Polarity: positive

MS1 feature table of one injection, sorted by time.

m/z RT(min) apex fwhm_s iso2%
446.259 2.68 9.6e0 5 -
308.096 2.70 6.7e1 7 -
304.186 2.70 1.8e1 3 -
404.160 2.71 6.1e1 5 -
154.998 2.71 9.1e0 3 -
141.964 2.72 4.1e1 11 -
201.129 2.72 2.4e1 5 -
169.981 2.72 1.5e1 4 -
158.087 2.73 3.1e1 2 -
158.970 2.74 8.6e1 8 -
116.081 2.74 1.4e1 3 -
179.076 2.75 7.8e0 6 -
111.984 2.76 1.1e1 2 -
139.993 2.76 6.1e0 3 -
259.049 2.77 5.7e1 3 -
243.140 2.77 4.8e1 3 -
171.034 2.77 2.7e1 4 -
111.020 2.77 2.2e1 10 -
274.192 2.77 3.2e1 3 -
116.070 2.77 1.1e1 4 -
114.079 2.77 8.1e0 3 -
120.079 2.78 1.5e1 4 -
145.933 2.79 1.2e1 5 -
474.270 2.79 4.1e0 6 -
113.967 2.80 5.3e1 13 -
143.954 2.82 7.1e0 6 -
114.086 2.82 1.0e1 3 -
129.045 2.82 6.1e0 4 -
132.106 2.84 4.8e1 3 -
158.967 2.85 7.6e1 5 -
102.106 2.85 5.8e0 4 -
116.075 2.87 9.1e0 3 -
231.175 2.88 8.5e1 3 -
158.969 2.91 8.1e1 12 -
605.294 2.91 3.0e0 5 -
476.195 2.92 5.7e1 3 -
477.216 2.92 1.4e1 3 -
244.134 2.92 9.1e0 3 -
183.002 2.92 5.8e0 5 -
319.147 2.93 1.1e2 4 -
